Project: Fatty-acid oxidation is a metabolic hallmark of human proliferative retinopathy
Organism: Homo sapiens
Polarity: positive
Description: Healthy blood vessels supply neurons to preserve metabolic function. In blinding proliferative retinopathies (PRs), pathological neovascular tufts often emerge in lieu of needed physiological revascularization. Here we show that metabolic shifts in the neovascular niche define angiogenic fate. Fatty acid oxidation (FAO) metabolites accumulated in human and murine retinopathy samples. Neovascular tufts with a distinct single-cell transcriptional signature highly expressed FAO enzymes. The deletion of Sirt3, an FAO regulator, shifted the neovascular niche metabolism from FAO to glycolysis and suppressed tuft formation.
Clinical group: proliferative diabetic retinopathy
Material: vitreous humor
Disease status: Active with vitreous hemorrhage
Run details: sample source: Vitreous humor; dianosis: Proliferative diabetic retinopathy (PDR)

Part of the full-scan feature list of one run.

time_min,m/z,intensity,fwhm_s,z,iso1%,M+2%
3.01,113.034,8.1e6,3,-,-,-
3.02,223.027,2.2e6,33,-,-,-
3.03,151.006,5.1e6,6,-,-,-
3.03,141.041,2.8e6,29,-,-,-
3.05,113.034,1.3e7,5,-,-,-
3.13,220.118,2.3e7,14,1,10,1
3.13,113.034,1.5e7,6,-,-,-
3.16,113.035,1.5e7,2,-,-,-
3.19,113.034,1.6e7,3,-,-,-
3.22,113.034,1.7e7,3,1,5,1
3.24,113.034,1.7e7,4,1,5,1
3.33,181.072,4.1e6,14,1,7,-
3.48,115.050,3.1e6,3,-,-,-
3.56,115.050,6.1e6,5,-,-,-
3.62,115.050,7.4e6,4,1,4,-
3.63,247.092,3.9e6,18,1,9,-
3.63,115.050,7.8e6,6,1,4,1
3.98,151.096,3.6e6,12,1,7,-
4.04,211.189,2.8e6,9,1,8,-
4.18,169.035,2.2e7,2,-,-,-
4.18,267.059,1.9e6,9,1,9,-
4.21,169.035,4.6e7,2,-,-,-
4.22,209.056,2.2e7,13,1,10,1
4.23,245.077,3.1e7,13,1,10,1
4.23,155.045,7.6e6,6,1,6,1
4.23,179.045,5.8e6,14,1,8,1
4.26,169.036,6.5e7,3,1,0,-
4.28,141.041,1.6e6,6,-,-,-
4.29,158.027,5.1e6,21,-,-,-
4.31,169.036,7.3e7,7,1,5,-
4.31,141.041,2.0e6,6,-,-,-
4.31,154.061,5.3e6,10,1,6,-
4.33,153.066,3.4e6,2,-,-,-
4.36,158.027,5.6e6,8,-,-,-
4.36,195.123,2.0e6,9,-,-,-
4.37,153.066,2.4e7,2,1,7,1
4.39,100.076,3.5e6,2,-,-,-
4.41,140.107,3.3e6,38,-,-,-
4.41,134.045,3.3e6,3,-,-,-
4.43,130.159,4.5e6,5,-,-,-
4.44,100.076,8.4e6,5,1,6,-
4.44,158.045,2.9e6,8,1,6,-
4.45,134.045,4.5e6,5,1,4,-
4.45,176.055,3.3e6,7,1,6,-
4.45,130.159,6.0e6,2,-,-,-
4.48,102.066,2.2e6,4,1,3,-
4.49,130.050,2.6e6,6,-,-,-
4.51,130.159,8.6e6,5,1,8,-
4.52,126.022,1.1e7,2,1,2,4
4.52,168.032,3.5e6,2,-,-,-
4.52,198.043,3.2e6,2,-,-,-
4.52,74.096,1.8e6,23,1,4,-
4.53,130.050,3.1e6,3,-,-,-
4.54,158.027,6.3e6,7,-,-,-
4.57,141.000,2.2e6,16,-,-,-
4.61,198.185,3.3e6,19,-,-,-
4.61,130.159,2.6e6,5,-,-,-
4.61,141.000,2.6e6,4,-,-,-
4.62,140.107,6.7e6,6,1,9,-
4.63,130.050,8.1e6,3,-,-,-
4.64,214.089,4.2e7,69,1,11,-
4.64,158.027,8.7e6,5,1,6,4
4.64,203.052,1.9e6,7,-,-,-
4.64,158.117,1.9e6,5,1,9,-
4.65,139.050,2.5e6,6,1,7,-
4.65,118.065,2.3e6,41,-,-,-
4.66,83.060,2.5e6,38,1,5,-
4.67,287.100,3.5e7,7,1,14,1
4.67,216.085,1.8e6,24,-,-,-
4.68,247.108,1.8e6,8,1,15,-
4.69,265.118,6.6e7,9,1,14,1
4.69,130.050,1.1e7,4,1,5,-
4.69,248.092,3.4e6,8,1,12,-
4.69,139.050,2.8e6,5,-,-,-
4.69,129.066,1.8e6,7,1,6,-
4.76,158.027,8.0e6,7,-,-,-
4.76,243.134,2.6e6,10,1,12,-
4.83,137.046,3.2e6,2,-,-,-
4.85,203.052,3.4e7,9,1,0,1
4.85,137.046,1.9e7,2,-,-,-
4.85,151.061,2.8e6,6,1,6,-
4.85,204.056,2.2e6,9,1,2,-
4.86,159.028,5.2e6,2,-,-,-
4.86,130.159,3.4e6,14,-,-,-
4.89,137.046,3.0e7,4,1,6,8
4.89,239.149,2.0e6,8,1,10,-
4.89,171.149,2.0e6,65,-,-,-
4.90,271.092,1.1e7,6,1,11,1
4.90,130.159,3.8e6,2,-,-,-
4.91,263.074,5.7e6,19,1,7,1
4.92,159.028,1.0e7,4,1,5,-
4.92,144.982,2.7e6,15,-,-,-
4.94,293.074,1.7e6,4,1,11,-
5.00,144.982,3.0e6,5,-,-,-
5.01,216.085,1.7e6,62,-,-,-
5.04,130.159,4.1e6,2,-,-,-
5.04,153.066,2.5e6,2,-,-,-
5.06,130.159,4.4e6,3,-,-,-
5.06,313.085,2.6e6,6,1,13,4
5.06,141.000,2.2e6,3,-,-,-
5.08,158.027,7.1e6,6,-,-,-
5.09,154.050,2.9e6,5,1,7,-
5.09,136.039,2.5e6,4,1,7,-
5.10,153.066,1.9e7,3,1,8,1
5.10,175.048,4.0e6,5,1,6,-
5.14,130.159,4.6e6,6,-,-,-
5.16,158.027,6.6e6,2,-,-,-
5.17,83.060,2.0e6,13,-,-,-
5.19,158.027,6.6e6,3,1,7,-
5.23,130.159,4.8e6,5,-,-,-
5.24,144.982,3.1e6,13,-,-,-
5.28,257.113,2.4e6,5,1,11,-
5.29,198.185,3.2e6,42,-,-,-
5.29,182.985,1.8e6,6,-,-,-
5.30,130.159,5.0e6,6,-,-,-
5.31,158.027,6.1e6,3,-,-,-
5.32,144.982,2.9e6,8,-,-,-
5.35,205.068,8.1e6,3,-,-,-
5.35,174.112,2.1e6,3,1,7,-
5.35,244.079,2.0e6,3,-,-,-
5.35,156.102,1.7e6,3,1,8,-
5.36,227.175,1.9e7,2,1,12,-
5.39,214.089,3.0e7,60,-,-,-
5.39,205.068,1.2e7,5,1,6,-
5.39,158.027,6.1e6,4,-,-,-
5.41,227.175,7.6e7,4,1,13,1
5.41,244.079,3.2e6,6,1,8,1
5.41,550.628,2.1e6,4,1,40,9
5.41,203.035,1.8e6,4,1,6,5
5.41,181.053,3.2e6,4,1,6,4
5.42,152.071,8.7e6,2,1,6,-
5.42,130.159,5.5e6,8,-,-,-
5.44,141.959,3.9e6,2,-,-,-
5.45,141.000,1.8e6,5,-,-,-
5.47,130.159,5.6e6,6,-,-,-
5.47,198.185,3.2e6,5,-,-,-
5.48,144.982,2.6e6,17,-,-,-
5.48,226.082,1.6e6,4,1,10,-
5.49,158.027,5.6e6,13,-,-,-
5.49,216.069,1.6e6,2,1,10,-
5.50,141.000,1.6e6,6,-,-,-
5.54,152.071,5.0e7,7,-,-,-
5.54,350.084,3.9e7,9,1,15,1
5.54,328.103,1.5e7,12,1,14,-
5.54,366.058,5.0e6,11,1,14,6
5.55,345.129,1.0e7,12,1,15,1
5.55,182.985,1.4e7,2,1,5,-
5.55,110.020,4.8e6,2,-,-,-
5.55,98.512,3.9e6,2,-,-,-
5.55,172.956,1.8e6,2,-,-,-
5.55,113.964,1.8e6,2,-,-,-
5.55,138.995,1.7e6,2,-,-,-
5.57,130.159,5.2e6,5,-,-,-
5.57,153.074,4.2e6,10,-,-,-
5.58,373.160,2.5e7,14,1,17,1
5.61,152.071,3.8e7,5,-,-,-
5.61,198.185,3.2e6,3,-,-,-
5.64,130.159,5.1e6,6,-,-,-
5.64,198.185,3.2e6,26,-,-,-
5.65,153.074,2.0e6,4,-,-,-
5.68,158.027,5.0e6,2,-,-,-
5.68,140.107,2.3e6,6,1,9,-
5.71,152.071,8.7e6,4,-,-,-
5.73,158.027,5.0e6,6,-,-,-
5.78,185.128,1.5e7,4,1,10,-
5.78,182.985,4.5e6,4,-,-,-
5.78,141.959,2.9e6,4,-,-,-
5.79,130.159,4.5e6,8,-,-,-
5.80,158.027,4.8e6,9,-,-,-
5.82,130.159,5.3e6,2,-,-,-
5.85,166.072,4.1e6,4,1,5,-
5.86,130.159,8.5e6,4,-,-,-
5.87,256.263,3.3e6,4,1,16,2
5.88,144.982,3.1e6,7,-,-,-
5.90,130.159,1.1e7,3,-,-,-
5.90,182.985,1.0e7,6,1,5,10
5.90,110.020,2.4e6,2,-,-,-
5.94,112.050,1.9e6,4,1,3,-
5.95,130.159,1.1e7,5,-,-,-
5.96,158.027,4.1e6,3,-,-,-
5.96,144.982,3.9e6,4,-,-,-
5.97,74.096,2.0e6,39,-,-,-
5.97,146.980,1.8e6,19,-,-,-
5.99,214.253,1.2e7,3,1,15,1
5.99,130.061,2.2e6,2,1,4,-
6.00,277.089,4.9e6,6,1,8,2
6.02,130.159,1.1e7,4,-,-,-
6.03,144.982,4.7e6,4,-,-,-
6.03,126.022,2.0e6,2,-,-,-
6.04,146.980,2.2e6,4,-,-,-
6.04,74.096,2.1e6,2,-,-,-
6.07,126.022,2.2e7,2,-,-,-
6.08,158.027,3.9e6,9,-,-,-
6.09,289.227,2.9e6,3,1,18,2
6.09,126.022,2.5e7,3,1,2,4
6.09,130.159,2.4e7,3,1,17,-
6.10,353.222,3.0e6,4,1,22,3
6.12,130.159,1.3e8,3,1,3,-
6.12,144.982,6.1e6,8,-,-,-
6.12,365.105,4.4e6,5,1,13,2
